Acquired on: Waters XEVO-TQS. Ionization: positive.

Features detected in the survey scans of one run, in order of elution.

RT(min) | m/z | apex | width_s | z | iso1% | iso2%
9.53 | 180.947 | 5.3e7 | 16 | - | - | -
9.53 | 180.883 | 5.2e7 | 18 | - | - | -
9.53 | 181.011 | 5.2e7 | 16 | - | - | -
9.53 | 181.139 | 4.9e7 | 16 | - | - | -
9.53 | 181.267 | 4.6e7 | 16 | - | - | -
9.53 | 180.755 | 4.6e7 | 18 | - | - | -
9.53 | 180.691 | 4.2e7 | 18 | - | - | -
9.53 | 181.331 | 4.0e7 | 14 | - | - | -
9.53 | 181.395 | 3.9e7 | 12 | - | - | -
9.53 | 180.627 | 3.6e7 | 16 | - | - | -
9.53 | 181.459 | 2.9e7 | 12 | - | - | -
9.53 | 197.213 | 2.2e7 | 22 | - | - | -
9.53 | 197.085 | 2.1e7 | 20 | - | - | -
9.53 | 222.059 | 2.1e7 | 8 | - | - | -
9.53 | 196.893 | 2.1e7 | 29 | - | - | -
9.53 | 222.315 | 2.0e7 | 8 | - | - | -
9.53 | 221.995 | 2.0e7 | 14 | - | - | -
9.53 | 181.523 | 2.0e7 | 10 | - | - | -
9.53 | 221.803 | 1.9e7 | 10 | - | - | -
9.53 | 196.700 | 1.9e7 | 20 | - | - | -
9.53 | 222.379 | 1.8e7 | 10 | - | - | -
9.53 | 197.149 | 1.8e7 | 20 | - | - | -
9.53 | 197.277 | 1.8e7 | 18 | - | - | -
9.53 | 179.410 | 1.8e7 | 39 | - | - | -
9.53 | 222.123 | 1.8e7 | 14 | - | - | -
9.53 | 221.931 | 1.8e7 | 10 | - | - | -
9.53 | 196.764 | 1.8e7 | 27 | - | - | -
9.53 | 197.341 | 1.8e7 | 14 | - | - | -
9.53 | 221.739 | 1.7e7 | 14 | - | - | -
9.53 | 222.251 | 1.6e7 | 10 | - | - | -
9.53 | 222.443 | 1.5e7 | 14 | - | - | -
9.53 | 197.405 | 1.4e7 | 14 | - | - | -
9.53 | 179.474 | 1.4e7 | 16 | - | - | -
9.53 | 181.587 | 1.4e7 | 10 | - | - | -
9.53 | 180.435 | 1.4e7 | 12 | - | - | -
9.53 | 59.587 | 1.4e7 | 12 | - | - | -
9.53 | 221.675 | 1.3e7 | 14 | - | - | -
9.53 | 222.507 | 1.1e7 | 8 | - | - | -
9.53 | 196.508 | 1.1e7 | 18 | - | - | -
9.53 | 138.937 | 1.1e7 | 14 | - | - | -
